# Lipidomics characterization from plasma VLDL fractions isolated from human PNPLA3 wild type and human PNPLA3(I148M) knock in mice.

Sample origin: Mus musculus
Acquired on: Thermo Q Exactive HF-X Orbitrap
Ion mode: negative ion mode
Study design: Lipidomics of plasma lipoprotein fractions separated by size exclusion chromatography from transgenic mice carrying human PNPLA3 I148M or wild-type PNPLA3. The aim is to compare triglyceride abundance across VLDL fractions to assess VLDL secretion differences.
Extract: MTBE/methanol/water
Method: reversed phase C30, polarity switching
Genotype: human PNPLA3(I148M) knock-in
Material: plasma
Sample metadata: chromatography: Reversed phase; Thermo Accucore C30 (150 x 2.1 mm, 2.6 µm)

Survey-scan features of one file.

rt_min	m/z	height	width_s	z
19.12	257.1255	7.5e4	14	-
19.13	498.7849	1.5e5	9	-
19.13	219.0983	8.4e4	39	-
19.13	375.1641	7.6e4	7	-
19.13	399.1501	7.3e4	15	-
19.15	248.8304	1.1e5	5	-
19.15	264.9343	1.1e5	18	-
19.15	568.8927	9.7e4	62	-
19.15	331.1129	4.9e4	11	-
19.16	514.8938	1.0e5	17	-
19.16	656.8860	1.0e5	23	-
19.19	536.8641	8.3e4	17	-
19.21	224.8136	1.6e5	15	-
19.21	654.8258	1.1e5	25	-
19.21	367.9069	9.4e4	13	-
19.21	421.9424	7.9e4	9	-
19.21	285.9093	7.5e4	10	-
19.21	482.9576	7.1e4	13	-
19.21	455.4115	6.5e4	18	-
19.22	1011.8713	9.5e4	7	-
19.22	229.1075	5.4e4	18	-
19.23	249.1173	1.2e5	29	-
19.23	814.6017	1.2e5	101	-
19.23	248.7296	1.1e5	20	-
19.23	439.8890	9.3e4	20	-
19.23	225.8969	7.9e4	17	-
19.23	652.8290	7.7e4	8	-
19.23	262.1237	7.0e4	13	-
19.23	386.1298	6.6e4	12	-
19.25	656.8228	8.7e4	20	-
19.25	483.4422	7.6e4	14	-
19.25	524.5135	5.3e4	4	-
19.26	301.5241	7.6e4	7	-
19.28	543.0272	7.8e4	12	-
19.28	203.0206	7.5e4	19	-
19.28	374.9069	7.0e4	15	-
19.29	510.4977	9.5e4	29	-
19.29	292.0902	8.6e4	4	-
19.29	719.5873	7.7e4	29	-
19.29	264.9343	7.3e4	8	-
19.31	772.9583	9.3e4	20	-
19.32	371.1687	7.2e4	9	-
19.34	317.9655	1.2e5	47	-
19.34	552.9419	8.0e4	9	-
19.35	231.0485	1.1e5	56	-
19.35	362.8760	9.7e4	56	-
19.35	244.1066	7.6e4	18	-
19.35	385.9394	7.4e4	15	-
19.35	428.9631	6.2e4	8	-
19.37	287.0695	1.0e5	46	-
19.37	375.1641	7.9e4	11	-
19.37	758.9426	7.6e4	11	-
19.40	840.9462	1.0e5	24	-
19.40	425.4003	7.2e4	30	-
19.40	411.3850	5.6e4	9	-
19.41	439.8890	8.0e4	7	-
19.41	455.4110	5.7e4	4	-
19.42	550.8804	8.3e4	29	-
19.42	534.9320	5.0e4	7	-
19.44	224.8101	1.5e5	18	-
19.44	399.1505	5.9e4	11	-
19.47	250.1591	9.9e4	46	-
19.47	372.1267	8.7e4	11	-
19.47	257.1253	6.0e4	10	-
19.48	652.8284	7.1e4	9	-
19.48	656.8238	6.6e4	8	-
19.50	428.1018	8.6e4	14	-
19.50	550.9452	8.2e4	8	-
19.51	560.8762	1.1e5	12	-
19.51	331.1129	8.6e4	7	-
19.51	793.6298	7.3e4	10	-
19.51	569.5146	5.5e4	5	-
19.53	356.9010	1.6e5	7	-
19.53	498.7845	1.3e5	11	-
19.54	414.1246	1.1e5	47	-
19.54	482.9575	6.6e4	18	-
19.54	719.5861	6.5e4	7	-
19.56	840.9456	1.0e5	34	-
19.56	208.0726	7.1e4	18	-
19.56	285.9087	6.8e4	14	-
19.57	248.8301	1.2e5	4	-
19.57	202.9178	1.1e5	76	-
19.57	579.5727	8.2e4	12	-
19.57	371.1687	8.1e4	19	-
19.57	411.3852	7.2e4	13	-
19.59	367.9069	8.5e4	18	-
19.59	709.6474	8.4e4	21	-
19.59	400.1087	7.6e4	11	-
19.59	456.8977	6.2e4	6	-
19.59	702.5884	5.2e4	6	-
19.60	513.4518	6.0e4	12	-
19.60	276.1036	5.9e4	7	-
19.62	249.1182	1.1e5	33	-
19.62	362.9414	1.1e5	17	-
19.62	362.8759	9.2e4	23	-
19.62	399.9600	8.5e4	9	-
19.62	552.9428	7.5e4	7	-
19.62	541.4831	6.6e4	20	-
19.63	224.8141	1.7e5	30	-
19.63	838.9481	1.5e5	75	-
19.63	300.0816	9.8e4	23	-
19.63	253.0892	7.5e4	13	-
19.63	207.9309	5.8e4	6	-
19.63	397.3690	5.3e4	11	-
19.64	608.8462	1.4e5	83	-
19.64	386.1298	9.6e4	46	-
19.64	301.5236	6.4e4	6	-
19.66	248.8278	1.0e5	13	-
19.66	656.8226	7.4e4	5	-
19.66	290.1108	5.2e4	9	-
19.67	427.1565	9.1e4	9	-
19.67	743.5955	7.2e4	11	-
19.67	286.1164	5.3e4	8	-
19.69	232.9319	1.4e5	14	-
19.69	710.6509	8.3e4	11	-
19.70	245.9890	8.2e4	12	-
19.70	203.0204	6.4e4	15	-
19.72	266.9103	1.0e5	25	-
19.72	731.6229	1.0e5	50	-
19.72	654.8262	8.4e4	14	-
19.72	758.9428	6.4e4	22	-
19.73	264.9344	1.4e5	20	-
19.73	472.9357	8.3e4	17	-
19.73	244.1066	7.6e4	7	-
19.73	500.4388	5.3e4	7	-
19.75	384.9486	1.5e5	134	-
19.75	285.9673	8.1e4	12	-
19.75	208.0493	7.9e4	11	-
19.76	399.9601	1.0e5	9	-
19.76	264.0950	7.7e4	10	-
19.79	225.8969	8.3e4	30	-
19.79	208.0725	8.1e4	28	-
19.79	535.9356	7.7e4	21	-
19.79	346.9973	7.0e4	11	-
19.81	362.9414	1.0e5	56	-
19.81	219.0984	6.1e4	5	-
19.81	709.6468	5.4e4	7	-
19.82	483.4426	1.1e5	27	-
19.82	731.6229	9.8e4	10	-
19.82	511.4738	8.4e4	13	-
19.82	457.1671	6.0e4	23	-
19.83	243.0604	1.4e5	18	-
19.83	543.0273	9.3e4	25	-
19.83	358.0865	9.2e4	32	-
19.83	482.9574	9.0e4	5	-
19.83	920.9522	8.5e4	12	-
19.85	652.8287	7.9e4	10	-
19.85	372.1269	7.6e4	33	-
19.85	743.5952	5.9e4	5	-
19.85	607.6045	5.8e4	8	-
19.86	247.9833	8.3e4	13	-
19.86	1011.8704	7.7e4	10	-
19.88	250.1593	1.0e5	18	-
19.88	313.0465	1.0e5	27	-
19.88	247.7958	9.4e4	26	-
19.88	385.1341	5.0e4	7	-
19.89	595.5680	9.4e4	18	-
19.89	656.8856	9.0e4	26	-
19.89	540.8580	8.9e4	39	-
19.89	510.4975	8.3e4	9	-
19.89	208.0493	7.1e4	6	-
19.92	569.5145	7.4e4	17	-
19.92	538.5292	6.7e4	18	-
19.94	224.8123	1.6e5	22	-
19.94	314.1086	9.0e4	7	-
19.94	212.9106	8.7e4	43	-
19.94	245.9889	7.6e4	11	-
19.94	344.0906	7.1e4	8	-
19.95	427.1563	8.4e4	13	-
19.95	244.1066	7.0e4	17	-
19.97	248.9491	1.8e5	11	-
19.97	400.1091	6.4e4	7	-
19.97	397.3689	6.4e4	6	-
19.97	301.5246	6.4e4	11	-
19.97	262.1235	6.3e4	9	-
19.98	719.5870	8.7e4	13	-
19.98	219.0983	8.6e4	14	-
19.98	482.9578	7.5e4	13	-
19.98	384.0838	7.2e4	17	-
20.00	513.4516	7.9e4	14	-
20.00	304.1267	7.3e4	4	-
20.00	524.5132	7.0e4	6	-
20.00	623.5993	6.8e4	6	-
20.01	442.8947	9.2e4	42	-
20.01	485.4202	7.1e4	7	-
20.01	1011.8738	7.1e4	7	-
20.01	313.0465	6.3e4	4	-
20.02	248.8306	1.1e5	29	-
20.02	257.1255	5.1e4	5	-
20.04	428.9638	1.1e5	18	-
20.04	639.5930	9.4e4	31	-
20.04	232.9318	9.3e4	12	-
20.04	552.5447	6.6e4	4	-
20.04	204.9699	6.2e4	7	-
20.05	642.8065	6.6e4	8	-
20.07	798.6071	1.1e5	123	-
20.07	294.1794	9.0e4	14	-
20.07	285.9674	7.6e4	8	-
20.08	736.5855	8.7e4	22	-
20.08	743.5951	6.9e4	9	-
